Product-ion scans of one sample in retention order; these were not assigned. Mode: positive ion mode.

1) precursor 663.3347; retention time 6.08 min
663.3362 ... 100 | 643.4327 ... 8 | 560.3939 ... 6 | 559.3873 ... 6 | 556.4338 ... 6 | 543.3829 ... 10 | 501.2372 ... 6 | 473.3477 ... 6 | 451.1244 ... 7 | 425.1822 ... 7 |
388.1536 ... 7 | 365.1959 ... 6 | 280.2098 ... 7 | 243.1422 ... 6 | 239.1260 ... 6 | 146.0919 ... 9 | 143.9351 ... 7 | 89.0603 ... 9

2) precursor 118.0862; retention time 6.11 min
118.0848 ... 100 | 100.0234 ... 13

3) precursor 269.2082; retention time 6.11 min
269.2085 ... 100 | 251.1929 ... 23 | 235.1404 ... 54 | 233.1965 ... 38 | 230.8769 ... 44 | 210.9205 ... 42 | 156.1768 ... 45 | 155.1450 ... 31 | 127.0733 ... 31 | 116.0619 ... 34 |
93.0725 ... 35

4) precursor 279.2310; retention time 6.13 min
277.2628 ... 43 | 233.1298 ... 41 | 195.1569 ... 41 | 191.1425 ... 52 | 173.1355 ... 49 | 167.1143 ... 50 | 165.1643 ... 37 | 165.1183 ... 42 | 161.1372 ... 47 | 152.1462 ... 37 |
137.1320 ... 40 | 123.1186 ... 76 | 121.0970 ... 42 | 117.0686 ... 50 | 109.0646 ... 43 | 107.0847 ... 54 | 97.1025 ... 49 | 95.0869 ... 100

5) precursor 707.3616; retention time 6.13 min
707.3622 ... 100 | 702.9514 ... 13 | 627.4554 ... 14 | 627.4142 ... 19 | 606.4238 ... 17 | 587.4084 ... 29 | 413.1909 ... 18 | 366.1430 ... 18 | 365.1396 ... 29 | 257.1800 ... 13 |
256.7371 ... 15 | 214.1316 ... 13 | 195.1263 ... 16 | 190.1187 ... 14 | 177.1125 ... 14 | 146.0945 ... 14 | 133.0849 ... 23 | 81.0702 ... 19

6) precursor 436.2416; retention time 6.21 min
436.2452 ... 19 | 421.3461 ... 9 | 415.1785 ... 11 | 399.7181 ... 14 | 375.2442 ... 9 | 371.2921 ... 13 | 359.1656 ... 12 | 357.2927 ... 14 | 356.2848 ... 36 | 355.2823 ... 100 |
353.9553 ... 14 | 332.2220 ... 13 | 315.2265 ... 8 | 269.1762 ... 12 | 175.0338 ... 9 | 162.0342 ... 11 | 133.0882 ... 15 | 128.1198 ... 10

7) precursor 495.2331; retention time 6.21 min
495.2299 ... 100 | 446.2820 ... 31 | 435.2390 ... 30 | 433.2843 ... 35 | 415.2780 ... 36 | 399.3133 ... 49 | 389.2614 ... 36 | 360.2439 ... 29 | 302.2057 ... 29 | 283.2029 ... 41 |
275.1953 ... 33 | 207.9773 ... 35 | 207.0523 ... 29 | 199.1483 ... 31 | 173.1531 ... 39 | 146.0945 ... 32 | 133.9864 ... 29 | 80.0548 ... 43

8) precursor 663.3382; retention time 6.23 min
663.3393 ... 100 | 583.2112 ... 23 | 549.3344 ... 25 | 543.3885 ... 22 | 480.9084 ... 22 | 451.2024 ... 24 | 429.2795 ... 24 | 365.1433 ... 26 | 250.1797 ... 31 | 222.1471 ... 23 |
208.1439 ... 27 | 155.1032 ... 28 | 141.0663 ... 22 | 131.0710 ... 33 | 129.0758 ... 26 | 124.0817 ... 23 | 119.0537 ... 23 | 89.0623 ... 29

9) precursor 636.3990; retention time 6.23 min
634.3259 ... 28 | 633.3212 ... 100 | 557.4271 ... 26 | 556.4380 ... 31 | 539.4252 ... 26 | 485.2953 ... 23 | 345.2396 ... 21 | 327.2085 ... 20 | 322.8753 ... 21 | 265.1635 ... 21 |
199.1093 ... 24 | 188.1068 ... 23 | 177.1090 ... 36 | 166.0881 ... 29 | 124.0817 ... 21 | 102.0759 ... 27 | 89.0631 ... 21 | 87.0476 ... 23

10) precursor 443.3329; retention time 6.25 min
443.3321 ... 100 | 441.2979 ... 18 | 437.1746 ... 25 | 428.3084 ... 20 | 426.2907 ... 18 | 424.3515 ... 21 | 424.2982 ... 21 | 344.2929 ... 21 | 343.2592 ... 27 | 296.9899 ... 23 |
285.2243 ... 18 | 256.1963 ... 22 | 247.9962 ... 18 | 247.1673 ... 31 | 233.1817 ... 33 | 187.1484 ... 20 | 183.0994 ... 26 | 135.0935 ... 20

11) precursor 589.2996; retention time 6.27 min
589.2971 ... 100 | 580.8755 ... 10 | 540.2677 ... 9 | 529.3126 ... 9 | 513.3989 ... 8 | 503.2006 ... 11 | 469.3550 ... 13 | 462.4222 ... 8 | 443.2053 ... 9 | 412.0659 ... 9 |
385.9796 ... 9 | 328.2125 ... 9 | 317.2112 ... 12 | 287.1713 ... 9 | 257.0049 ... 9 | 133.0838 ... 12 | 123.0453 ... 11 | 114.1043 ... 10

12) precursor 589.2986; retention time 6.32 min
589.2986 ... 100 | 584.7336 ... 8 | 573.3344 ... 9 | 509.4085 ... 12 | 469.3486 ... 15 | 466.3159 ... 6 | 407.8955 ... 7 | 355.9592 ... 8 | 301.1976 ... 7 | 244.1229 ... 9 |
230.1496 ... 7 | 213.1220 ... 6 | 177.1099 ... 8 | 174.1513 ... 7 | 133.0842 ... 14 | 115.0767 ... 7 | 112.1252 ... 6 | 102.0657 ... 10

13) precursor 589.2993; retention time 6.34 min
589.3000 ... 100 | 509.4019 ... 33 | 492.0229 ... 11 | 469.3403 ... 16 | 445.0190 ... 11 | 439.1922 ... 11 | 427.2387 ... 12 | 367.1896 ... 12 | 294.8828 ... 11 | 224.1455 ... 11 |
218.0181 ... 12 | 213.1669 ... 13 | 213.1275 ... 12 | 177.1072 ... 11 | 133.0860 ... 11 | 131.0823 ... 13 | 128.1514 ... 14 | 114.1021 ... 14

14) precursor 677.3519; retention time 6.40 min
677.3519 ... 100 | 597.4625 ... 6 | 597.1144 ... 3 | 577.4203 ... 8 | 558.3996 ... 8 | 557.4017 ... 12 | 388.8789 ... 3 | 380.7054 ... 3 | 373.1947 ... 4 | 341.2286 ... 3 |
275.1978 ... 3 | 243.1523 ... 4 | 221.1433 ... 3 | 213.1249 ... 3 | 177.1125 ... 3 | 155.0931 ... 3 | 146.0970 ... 3 | 91.0564 ... 3

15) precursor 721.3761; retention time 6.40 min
721.3776 ... 100 | 641.4801 ... 7 | 621.4420 ... 7 | 620.4362 ... 19 | 619.4417 ... 10 | 601.5071 ... 5 | 601.4296 ... 10 | 477.2835 ... 7 | 382.6707 ... 5 | 283.2666 ... 6 |
255.2390 ... 5 | 221.1397 ... 7 | 195.1180 ... 7 | 190.1215 ... 6 | 168.1078 ... 6 | 155.1005 ... 5 | 144.0771 ... 7 | 133.0875 ... 12

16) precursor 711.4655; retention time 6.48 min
709.3548 ... 26 | 708.3762 ... 37 | 619.4297 ... 49 | 615.4790 ... 73 | 614.4816 ... 100 | 597.4483 ... 32 | 395.1816 ... 32 | 256.1564 ... 27 | 242.1512 ... 31 | 230.1493 ... 25 |
221.1427 ... 42 | 193.1097 ... 28 | 187.0337 ... 27 | 177.1113 ... 65 | 133.0864 ... 56 | 129.0793 ... 47 | 117.0878 ... 30 | 89.0603 ... 29

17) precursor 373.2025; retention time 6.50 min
373.2032 ... 100 | 371.2715 ... 30 | 371.2191 ... 10 | 341.1732 ... 9 | 336.3034 ... 18 | 333.2118 ... 35 | 329.1526 ... 14 | 294.8690 ... 27 | 283.2763 ... 58 | 269.2576 ... 20 |
268.2636 ... 18 | 263.2373 ... 34 | 261.2122 ... 27 | 247.2011 ... 24 | 233.0689 ... 16 | 213.9279 ... 10 | 145.9239 ... 3 | 85.0980 ... 32

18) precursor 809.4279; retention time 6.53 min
809.4295 ... 100 | 740.4436 ... 38 | 714.9345 ... 35 | 708.4775 ... 40 | 690.4904 ... 52 | 542.7141 ... 41 | 489.1122 ... 38 | 288.8409 ... 40 | 238.1802 ... 35 | 146.0920 ... 46 |
133.1249 ... 37 | 133.0845 ... 86 | 124.0842 ... 39 | 107.0806 ... 36 | 102.0677 ... 39 | 97.0986 ... 42 | 89.0575 ... 82 | 87.0401 ... 36

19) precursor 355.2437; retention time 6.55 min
355.2469 ... 100 | 349.3068 ... 7 | 349.2362 ... 20 | 335.2944 ... 9 | 333.0377 ... 8 | 327.9456 ... 10 | 324.0656 ... 10 | 320.1979 ... 15 | 299.1653 ... 8 | 288.9185 ... 14 |
274.9075 ... 19 | 245.2422 ... 19 | 231.1337 ... 14 | 213.1407 ... 9 | 197.2257 ... 12 | 182.0917 ... 14 | 177.0928 ... 26 | 149.0625 ... 15

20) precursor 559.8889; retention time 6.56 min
557.4459 ... 53 | 505.3281 ... 68 | 483.4178 ... 54 | 482.3970 ... 78 | 447.2946 ... 66 | 399.2691 ... 56 | 339.0103 ... 54 | 269.1305 ... 54 | 249.1711 ... 52 | 221.1346 ... 53 |
173.1208 ... 100 | 155.1029 ... 60 | 133.0855 ... 54 | 118.0989 ... 55 | 116.0812 ... 66 | 111.0730 ... 71 | 110.1072 ... 50 | 89.0602 ... 55

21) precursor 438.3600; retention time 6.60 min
438.3547 ... 100 | 430.2727 ... 18 | 423.3279 ... 18 | 415.1223 ... 16 | 387.2538 ... 22 | 380.2907 ... 16 | 379.2813 ... 25 | 356.2821 ... 19 | 333.2122 ... 17 | 203.2060 ... 13 |
194.2056 ... 34 | 181.1274 ... 22 | 159.1373 ... 16 | 159.1198 ... 19 | 158.9468 ... 21 | 151.1499 ... 27 | 91.9826 ... 27 | 85.0248 ... 37

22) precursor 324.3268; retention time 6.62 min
324.3302 ... 100 | 307.2622 ... 49 | 283.2499 ... 27 | 209.1517 ... 33 | 204.8870 ... 28 | 177.1179 ... 34 | 151.1059 ... 11 | 109.1020 ... 28

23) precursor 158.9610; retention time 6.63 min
146.9609 ... 51 | 140.0692 ... 51 | 113.9599 ... 84 | 90.9786 ... 100

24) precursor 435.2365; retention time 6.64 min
435.2405 ... 20 | 399.2771 ... 18 | 397.2379 ... 12 | 391.2619 ... 19 | 384.7733 ... 22 | 382.8494 ... 14 | 367.1933 ... 17 | 358.4049 ... 10 | 356.2865 ... 26 | 355.3555 ... 21 |
355.2797 ... 100 | 336.3218 ... 10 | 329.0193 ... 11 | 319.8849 ... 11 | 287.8519 ... 13 | 285.1298 ... 11 | 261.8781 ... 13 | 220.9337 ... 19

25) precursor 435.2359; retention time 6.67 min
433.1845 ... 38 | 398.3244 ... 49 | 396.2323 ... 37 | 356.3097 ... 61 | 356.2943 ... 36 | 356.2882 ... 50 | 355.2826 ... 100 | 349.1880 ... 34 | 330.2213 ... 42 | 328.2375 ... 63 |
305.1852 ... 40 | 300.9182 ... 36 | 240.0678 ... 39 | 219.0879 ... 40 | 173.0904 ... 38 | 167.1092 ... 53 | 162.1304 ... 36 | 143.1064 ... 35

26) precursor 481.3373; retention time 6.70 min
456.1974 ... 28 | 441.2861 ... 44 | 427.2798 ... 28 | 425.7403 ... 27 | 401.3097 ... 30 | 399.3111 ... 100 | 399.0072 ... 28 | 384.2317 ... 29 | 369.2534 ... 39 | 349.0656 ... 29 |
283.1762 ... 29 | 241.2150 ... 39 | 205.1431 ... 29 | 177.1125 ... 29 | 139.0429 ... 29 | 137.1320 ... 30 | 90.9789 ... 27 | 89.0611 ... 34

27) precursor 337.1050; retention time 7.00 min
332.0447 ... 60 | 319.7821 ... 39 | 319.2881 ... 61 | 318.2810 ... 60 | 318.2163 ... 35 | 309.1677 ... 69 | 305.0603 ... 37 | 300.2600 ... 83 | 293.1990 ... 57 | 266.1647 ... 35 |
246.7578 ... 26 | 225.2243 ... 53 | 196.0995 ... 100 | 179.1077 ... 57 | 151.0913 ... 54 | 107.9650 ... 92

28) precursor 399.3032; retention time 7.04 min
399.3087 ... 100 | 381.3535 ... 11 | 381.2674 ... 16 | 358.3863 ... 7 | 358.0853 ... 12 | 340.2704 ... 15 | 339.2720 ... 20 | 303.2816 ... 15 | 301.8328 ... 12 | 276.1617 ... 20 |
268.2606 ... 16 | 267.1157 ... 18 | 262.9280 ... 17 | 246.9733 ... 10 | 233.1936 ... 16 | 191.1811 ... 19 | 89.0735 ... 22 | 85.0981 ... 21

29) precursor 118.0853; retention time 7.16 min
118.0864 ... 100 | 117.9564 ... 17

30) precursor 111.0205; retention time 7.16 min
105.0150 ... 36 | 101.1280 ... 46 | 99.9400 ... 14 | 99.0140 ... 56 | 97.0281 ... 100 | 96.0076 ... 53 | 88.0231 ... 47 | 77.9996 ... 53

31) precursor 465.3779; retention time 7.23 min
463.1020 ... 32 | 421.3464 ... 34 | 337.0150 ... 32 | 315.2911 ... 59 | 284.1762 ... 45 | 283.1779 ... 100 | 272.2674 ... 33 | 267.1483 ... 36 | 255.2345 ... 84 | 239.1495 ... 44 |
195.1264 ... 79 | 191.0079 ... 38 | 177.1136 ... 44 | 163.1471 ... 32 | 139.1086 ... 37 | 133.0855 ... 56 | 89.0596 ... 84 | 83.0819 ... 30

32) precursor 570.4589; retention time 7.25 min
570.4507 ... 100 | 563.0048 ... 28 | 554.4204 ... 50 | 553.4278 ... 86 | 552.9932 ... 22 | 547.6255 ... 34 | 465.1921 ... 26 | 426.2451 ... 21 | 401.2382 ... 26 | 380.8336 ... 23 |
327.1688 ... 26 | 257.1387 ... 22 | 208.1381 ... 31 | 200.8607 ... 21 | 199.1317 ... 30 | 177.1144 ... 31 | 133.0853 ... 50 | 127.1497 ... 27

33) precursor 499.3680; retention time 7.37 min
490.8640 ... 47 | 487.3293 ... 48 | 483.2871 ... 46 | 463.2816 ... 47 | 441.2333 ... 100 | 384.7580 ... 55 | 373.2178 ... 74 | 347.6742 ... 55 | 331.0818 ... 54 | 327.7587 ... 47 |
290.1637 ... 48 | 265.1667 ... 46 | 253.2295 ... 47 | 243.1486 ... 51 | 221.1910 ... 52 | 177.1099 ... 63 | 133.0860 ... 60 | 89.0576 ... 49

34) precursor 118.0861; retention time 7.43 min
118.0849 ... 100 | 101.0561 ... 13

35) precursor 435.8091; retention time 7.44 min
421.3524 ... 34 | 417.3691 ... 34 | 381.3186 ... 34 | 349.1808 ... 34 | 318.1914 ... 57 | 312.1987 ... 32 | 308.2212 ... 47 | 302.3096 ... 40 | 227.1766 ... 33 | 217.1121 ... 39 |
199.1373 ... 38 | 180.1068 ... 35 | 141.1725 ... 62 | 137.0971 ... 35 | 135.1165 ... 47 | 133.0860 ... 43 | 103.0523 ... 34 | 89.0611 ... 100

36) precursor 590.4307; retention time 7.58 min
590.4281 ... 100 | 588.3209 ... 7 | 571.4562 ... 6 | 494.4029 ... 6 | 457.3023 ... 7 | 366.2267 ... 12 | 326.2167 ... 6 | 324.1948 ... 7 | 311.9951 ... 8 | 283.8224 ... 8 |
282.6916 ... 7 | 233.0814 ... 6 | 185.1358 ... 8 | 183.1154 ... 8 | 177.1088 ... 8 | 133.0861 ... 10 | 102.0638 ... 8 | 89.0567 ... 8

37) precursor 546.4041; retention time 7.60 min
546.4031 ... 100 | 526.4940 ... 14 | 513.3489 ... 12 | 487.3334 ... 12 | 466.4001 ... 11 | 449.4044 ... 11 | 442.3431 ... 14 | 422.9309 ... 12 | 406.7800 ... 12 | 289.1790 ... 11 |
249.1994 ... 12 | 226.9608 ... 10 | 223.0990 ... 12 | 221.1347 ... 10 | 147.1151 ... 14 | 144.0926 ... 15 | 133.0869 ... 17 | 101.0680 ... 12

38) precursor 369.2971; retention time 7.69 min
369.3007 ... 100 | 367.3573 ... 10 | 367.2791 ... 17 | 353.2154 ... 13 | 346.1708 ... 6 | 325.2155 ... 12 | 323.9978 ... 8 | 307.7013 ... 5 | 268.2802 ... 9 | 238.8497 ... 14 |
233.8923 ... 17 | 230.1436 ... 8 | 184.8896 ... 6 | 149.1330 ... 14 | 101.0560 ... 14 | 86.0950 ... 14

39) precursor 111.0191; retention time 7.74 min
106.0155 ... 92 | 97.0065 ... 76 | 93.0034 ... 100

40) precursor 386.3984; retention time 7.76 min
384.3876 ... 29 | 384.3122 ... 71 | 370.8405 ... 34 | 370.7027 ... 24 | 369.3976 ... 55 | 368.3873 ... 100 | 367.3307 ... 71 | 367.1821 ... 63 | 350.3807 ... 62 | 326.9063 ... 49 |
280.8394 ... 66 | 280.0970 ... 88 | 252.8816 ... 53 | 236.0223 ... 38 | 217.1033 ... 67 | 175.0365 ... 57 | 133.0929 ... 72 | 87.9756 ... 39

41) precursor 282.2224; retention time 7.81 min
282.2226 ... 100 | 243.8497 ... 6 | 227.1137 ... 7 | 224.8842 ... 9 | 223.0159 ... 7 | 211.1324 ... 12 | 210.1591 ... 13 | 210.1274 ... 9 | 170.0983 ... 6 | 159.1724 ... 8 |
141.0000 ... 6 | 134.0968 ... 7 | 131.8687 ... 12 | 115.9271 ... 7 | 79.9464 ... 8

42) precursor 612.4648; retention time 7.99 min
595.1431 ... 82 | 477.3828 ... 64 | 437.3023 ... 74 | 377.2182 ... 78 | 328.2227 ... 73 | 327.2341 ... 84 | 310.2938 ... 100 | 297.2736 ... 83 | 274.0971 ... 82 | 273.1993 ... 80 |
227.1224 ... 61 | 221.1315 ... 65 | 166.0903 ... 96 | 141.1628 ... 74 | 134.0899 ... 83 | 133.0856 ... 96 | 89.0581 ... 78 | 80.9448 ... 68

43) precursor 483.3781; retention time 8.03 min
483.3827 ... 100 | 481.3580 ... 60 | 465.4233 ... 31 | 465.3805 ... 30 | 456.0784 ... 21 | 416.0257 ... 19 | 382.3129 ... 22 | 338.0996 ... 28 | 324.9609 ... 21 | 320.8885 ... 23 |
315.2831 ... 20 | 313.2954 ... 28 | 310.9563 ... 21 | 304.8970 ... 19 | 271.1237 ... 25 | 187.0992 ... 23 | 153.1286 ... 20 | 134.9917 ... 22

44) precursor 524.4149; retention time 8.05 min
524.4139 ... 100 | 522.3378 ... 21 | 521.4704 ... 26 | 507.4304 ... 30 | 498.4244 ... 20 | 479.3986 ... 34 | 382.3247 ... 41 | 313.2639 ... 22 | 275.0330 ... 20 | 249.9344 ... 26 |
227.9233 ... 19 | 211.0910 ... 20 | 197.1309 ... 23 | 185.8885 ... 23 | 184.1713 ... 20 | 183.2229 ... 19 | 163.1446 ... 23 | 99.1130 ... 23

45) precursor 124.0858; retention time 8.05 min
124.3165 ... 17 | 124.0869 ... 100 | 124.0364 ... 35 | 123.0915 ... 37

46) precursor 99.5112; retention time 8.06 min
79.0160 ... 100

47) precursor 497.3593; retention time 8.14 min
497.3593 ... 100 | 495.3541 ... 59 | 494.3497 ... 35 | 488.3699 ... 31 | 459.3705 ... 30 | 450.3821 ... 35 | 440.3167 ... 28 | 439.3174 ... 45 | 431.8658 ... 27 | 423.2804 ... 38 |
395.2913 ... 27 | 382.8575 ... 29 | 285.1870 ... 27 | 234.0262 ... 27 | 233.0813 ... 29 | 217.1444 ... 29 | 199.0924 ... 44 | 162.9923 ... 32

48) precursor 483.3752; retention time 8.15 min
483.3823 ... 100 | 481.4097 ... 47 | 481.3618 ... 60 | 463.3929 ... 33 | 441.2863 ... 42 | 403.8426 ... 44 | 341.3572 ... 40 | 337.0917 ... 76 | 295.1903 ... 33 | 275.2672 ... 32 |
275.0891 ... 30 | 270.2342 ... 30 | 210.9033 ... 29 | 208.9160 ... 35 | 184.8897 ... 34 | 137.0925 ... 41 | 135.0010 ... 30 | 133.0860 ... 38

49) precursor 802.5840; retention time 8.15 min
802.5833 ... 100 | 800.6139 ... 41 | 799.3890 ... 41 | 771.4500 ... 50 | 631.3581 ... 46 | 517.7727 ... 41 | 469.3948 ... 48 | 343.8004 ... 41 | 311.2966 ... 87 | 309.1852 ... 43 |
294.8795 ... 42 | 203.1181 ... 61 | 184.8870 ... 42 | 175.1339 ... 52 | 147.0115 ... 56 | 140.0668 ... 48 | 117.0880 ... 51 | 89.0642 ... 68

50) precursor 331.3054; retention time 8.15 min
331.3018 ... 100 | 316.0992 ... 27 | 313.2915 ... 14 | 294.8830 ... 27 | 265.9636 ... 31 | 260.8627 ... 25 | 150.0862 ... 18 | 150.0643 ... 42 | 149.0587 ... 33 | 143.0827 ... 29 |
125.0312 ... 31 | 107.9671 ... 30

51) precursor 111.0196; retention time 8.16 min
111.0165 ... 72 | 106.0149 ... 71 | 100.9182 ... 13 | 100.0135 ... 79 | 98.9587 ... 66 | 97.9507 ... 79 | 78.9965 ... 100

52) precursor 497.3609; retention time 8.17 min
497.3611 ... 94 | 495.3553 ... 69 | 478.4221 ... 42 | 382.2769 ... 93 | 381.2742 ... 100 | 362.7500 ... 40 | 359.9951 ... 58 | 337.1975 ... 44 | 330.3551 ... 47 | 314.8315 ... 40 |
291.2110 ... 43 | 199.1344 ... 47 | 185.8908 ... 48 | 184.8951 ... 50 | 144.0760 ... 44 | 140.0668 ... 43 | 88.0502 ... 43 | 87.0419 ... 56

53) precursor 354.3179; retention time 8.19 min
332.2910 ... 83 | 313.0351 ... 65 | 310.8372 ... 62 | 306.9520 ... 74 | 276.8724 ... 63 | 260.2465 ... 82 | 226.9489 ... 97 | 216.9276 ... 100 | 214.1346 ... 74 | 177.9787 ... 60 |
153.9958 ... 63 | 147.0862 ... 86 | 133.9796 ... 89 | 113.0766 ... 69 | 99.0615 ... 78 | 95.0178 ... 98 | 93.0342 ... 58 | 82.9442 ... 75

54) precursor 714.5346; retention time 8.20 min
714.5307 ... 100 | 711.4523 ... 37 | 705.4256 ... 31 | 674.4577 ... 29 | 577.5118 ... 39 | 549.3759 ... 29 | 476.6583 ... 28 | 460.6879 ... 33 | 425.2400 ... 29 | 315.2620 ... 35 |
288.9290 ... 29 | 249.1618 ... 34 | 242.8542 ... 36 | 221.1495 ... 31 | 205.1147 ... 35 | 183.2094 ... 38 | 127.1519 ... 35 | 87.0457 ... 29

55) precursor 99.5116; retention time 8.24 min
99.5152 ... 100 | 88.0017 ... 87

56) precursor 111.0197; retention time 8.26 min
111.0165 ... 74 | 109.0210 ... 64 | 108.8908 ... 90 | 100.0354 ... 90 | 100.0129 ... 100 | 99.8883 ... 14

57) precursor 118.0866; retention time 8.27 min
118.0878 ... 100 | 109.9112 ... 39

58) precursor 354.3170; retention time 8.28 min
349.3254 ... 24 | 332.3995 ... 18 | 332.3049 ... 40 | 331.3025 ... 100 | 330.3657 ... 24 | 314.1544 ... 33 | 313.2883 ... 23 | 295.2755 ... 40 | 289.2702 ... 29 | 289.0606 ... 36 |
242.8417 ... 21 | 226.9518 ... 24 | 213.1473 ... 34 | 209.1486 ... 45 | 208.9101 ... 31 | 149.0989 ... 29 | 128.1513 ... 35

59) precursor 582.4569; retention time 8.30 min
582.4595 ... 100 | 567.4045 ... 20 | 566.9594 ... 14 | 563.2639 ... 13 | 378.8226 ... 14 | 343.3328 ... 14 | 328.2014 ... 14 | 315.2866 ... 13 | 283.1746 ... 15 | 239.1477 ... 13 |
175.0943 ... 15 | 165.1209 ... 14 | 133.0858 ... 19 | 117.0901 ... 15 | 99.1169 ... 15 | 99.0773 ... 14 | 91.0734 ... 13 | 89.0597 ... 29

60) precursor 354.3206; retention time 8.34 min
354.3191 ... 69 | 349.3144 ... 28 | 337.2230 ... 25 | 332.3127 ... 30 | 331.3004 ... 100 | 313.2914 ... 31 | 271.2383 ... 58 | 249.0332 ... 14 | 231.1127 ... 30 | 220.1131 ... 39 |
220.0246 ... 45 | 219.9273 ... 31 | 218.9349 ... 37 | 195.7934 ... 49 | 177.0940 ... 13 | 145.1015 ... 36 | 123.1158 ... 33 | 80.9467 ... 45

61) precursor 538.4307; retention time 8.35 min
538.4310 ... 100 | 500.9171 ... 18 | 493.4066 ... 34 | 437.2321 ... 15 | 425.2686 ... 24 | 421.2320 ... 16 | 367.2657 ... 18 | 336.9237 ... 18 | 303.9016 ... 15 | 293.1614 ... 15 |
269.1860 ... 15 | 243.8589 ... 18 | 243.8372 ... 18 | 195.1208 ... 14 | 188.1094 ... 17 | 134.0878 ... 14 | 133.0872 ... 19 | 83.0837 ... 17

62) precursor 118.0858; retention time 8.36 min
118.0869 ... 100 | 110.9558 ... 9

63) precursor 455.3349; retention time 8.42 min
455.3343 ... 100 | 415.8877 ... 5 | 415.0449 ... 11 | 358.8831 ... 5 | 356.8636 ... 11 | 327.8845 ... 15 | 308.9229 ... 10 | 302.8316 ... 10 | 284.8177 ... 12 | 252.8783 ... 12 |
248.9672 ... 8 | 241.1470 ... 6 | 239.7783 ... 5 | 184.8895 ... 14 | 159.1472 ... 8 | 148.9315 ... 11 | 140.0668 ... 8 | 104.0070 ... 18

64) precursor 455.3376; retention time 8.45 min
455.3365 ... 100 | 453.3655 ... 26 | 433.2632 ... 26 | 418.7103 ... 25 | 410.7632 ... 14 | 365.2646 ... 17 | 330.9443 ... 27 | 320.8992 ... 16 | 317.2134 ... 15 | 285.8319 ... 34 |
284.8044 ... 15 | 267.0962 ... 20 | 265.2540 ... 14 | 252.8752 ... 24 | 242.8580 ... 24 | 180.9214 ... 24 | 148.9340 ... 20 | 125.0290 ... 31

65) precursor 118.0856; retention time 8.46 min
118.0854 ... 100 | 106.9675 ... 31

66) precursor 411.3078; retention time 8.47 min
411.3074 ... 100 | 389.2123 ... 15 | 328.1980 ... 7 | 308.7310 ... 20 | 279.1895 ... 14 | 118.0537 ... 19 | 117.0923 ... 27

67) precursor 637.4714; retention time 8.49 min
637.4687 ... 83 | 635.4857 ... 56 | 635.4182 ... 63 | 635.2409 ... 100 | 631.9283 ... 71 | 629.9672 ... 77 | 343.3770 ... 49 | 336.2713 ... 49 | 329.2381 ... 90 | 295.0984 ... 53 |
252.9072 ... 56 | 221.1368 ... 64 | 203.1466 ... 64 | 177.1105 ... 48 | 133.0839 ... 82 | 122.0616 ... 68 | 117.0903 ... 49 | 89.0586 ... 53

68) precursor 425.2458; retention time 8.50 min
423.3196 ... 100 | 403.1722 ... 47 | 402.1143 ... 60 | 401.2386 ... 61 | 397.2256 ... 97 | 396.2349 ... 52 | 395.2315 ... 62 | 379.2109 ... 48 | 362.2433 ... 47 | 242.8452 ... 74 |
231.0600 ... 59 | 221.1853 ... 45 | 195.0794 ... 54 | 189.0183 ... 44 | 185.0169 ... 45 | 176.9832 ... 48 | 133.0862 ... 48 | 130.9983 ... 94

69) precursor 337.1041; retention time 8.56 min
319.8885 ... 100 | 291.9271 ... 66 | 256.2820 ... 53 | 242.8448 ... 75 | 135.0864 ... 90 | 82.9460 ... 84

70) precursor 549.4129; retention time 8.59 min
543.9141 ... 43 | 540.9012 ... 79 | 517.3741 ... 42 | 435.4337 ... 51 | 370.7482 ... 46 | 341.3405 ... 41 | 333.1764 ... 40 | 321.9289 ... 39 | 287.1843 ... 43 | 278.9268 ... 42 |
276.1515 ... 58 | 252.1642 ... 43 | 237.9992 ... 42 | 221.9246 ... 39 | 194.1333 ... 41 | 133.0859 ... 42 | 89.0579 ... 100 | 87.0456 ... 47

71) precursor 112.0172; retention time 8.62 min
109.0396 ... 56 | 109.0188 ... 100 | 100.0138 ... 54 | 98.0076 ... 51 | 97.0261 ... 51

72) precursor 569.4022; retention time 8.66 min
569.3987 ... 100 | 541.6404 ... 25 | 537.6412 ... 41 | 488.2774 ... 27 | 478.8394 ... 34 | 473.1016 ... 25 | 403.0957 ... 36 | 389.8947 ... 22 | 353.7871 ... 26 | 332.7476 ... 31 |
300.9837 ... 24 | 284.8177 ... 40 | 245.1116 ... 28 | 244.1592 ... 44 | 180.9320 ... 26 | 176.9987 ... 33 | 158.9642 ... 29 | 140.0644 ... 22

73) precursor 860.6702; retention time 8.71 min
860.6594 ... 100 | 796.3224 ... 37 | 782.5543 ... 42 | 592.4985 ... 38 | 465.3705 ... 56 | 401.7955 ... 40 | 309.1954 ... 53 | 302.8316 ... 48 | 297.1812 ... 40 | 277.9384 ... 39 |
271.1203 ... 41 | 268.8501 ... 42 | 246.0835 ... 36 | 216.9216 ... 46 | 193.7679 ... 53 | 133.0882 ... 38 | 127.1518 ... 56 | 89.0614 ... 57

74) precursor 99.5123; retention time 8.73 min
97.0144 ... 100

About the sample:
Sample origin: Homo sapiens
MS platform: maXis
Material: skin swab, Armpit
Method: C18 positive ESI, maXis Q-TOF
Clinical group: healthy
Time: week 0.5
Treatment: personal products before study
Dataset: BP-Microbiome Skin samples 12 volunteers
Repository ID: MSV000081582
